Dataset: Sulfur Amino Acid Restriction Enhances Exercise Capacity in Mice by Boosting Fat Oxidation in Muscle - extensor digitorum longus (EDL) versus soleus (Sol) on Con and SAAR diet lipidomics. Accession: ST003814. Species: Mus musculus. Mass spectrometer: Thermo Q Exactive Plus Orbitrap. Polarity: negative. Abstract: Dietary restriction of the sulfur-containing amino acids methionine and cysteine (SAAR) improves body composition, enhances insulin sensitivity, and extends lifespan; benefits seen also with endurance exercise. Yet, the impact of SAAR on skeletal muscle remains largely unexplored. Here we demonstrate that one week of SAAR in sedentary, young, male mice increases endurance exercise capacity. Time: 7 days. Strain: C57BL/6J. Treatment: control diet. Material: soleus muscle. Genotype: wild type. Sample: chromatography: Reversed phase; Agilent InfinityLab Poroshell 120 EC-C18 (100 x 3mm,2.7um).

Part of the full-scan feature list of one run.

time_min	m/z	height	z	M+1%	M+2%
17.25	894.370	1.5e5	-	-	-
17.25	961.808	1.4e5	-	-	-
17.27	679.639	4.6e5	1	30	-
17.27	597.583	2.2e5	1	46	-
17.27	901.712	1.9e5	1	62	-
17.27	669.568	1.8e5	-	-	-
17.27	615.550	1.6e5	-	-	-
17.27	996.791	1.5e5	-	-	-
17.29	963.751	1.3e6	1	59	60
17.29	720.652	1.2e6	1	47	14
17.29	681.678	2.2e5	1	60	-
17.29	933.688	1.6e5	1	52	-
17.32	594.584	9.3e5	1	50	-
17.32	919.680	7.4e5	1	68	-
17.32	678.642	5.6e5	-	-	-
17.32	724.487	4.0e5	-	-	-
17.32	906.672	2.7e5	1	65	-
17.32	939.704	1.9e5	1	75	-
17.32	966.721	1.8e5	-	-	-
17.32	817.801	1.5e5	-	-	-
17.34	733.600	4.9e5	1	53	-
17.34	463.452	1.8e5	-	-	-
17.34	589.594	1.4e5	-	-	-
17.39	989.766	1.2e6	1	66	22
17.39	809.611	9.3e5	1	58	-
17.39	827.620	6.2e5	-	-	-
17.39	887.642	5.3e5	1	54	-
17.39	695.586	2.1e5	-	-	-
17.39	697.566	2.1e5	-	-	-
17.39	863.596	2.0e5	-	-	-
17.39	748.406	1.7e5	-	-	-
17.41	828.652	1.4e6	1	53	16
17.41	748.487	3.6e5	2	87	-
17.41	869.665	2.2e5	1	56	-
17.41	770.690	1.9e5	-	-	-
17.43	972.713	5.6e5	1	70	-
17.43	746.641	5.4e5	-	-	-
17.43	927.730	3.8e5	1	53	-
17.43	697.656	3.3e5	-	-	-
17.43	724.989	3.3e5	-	-	-
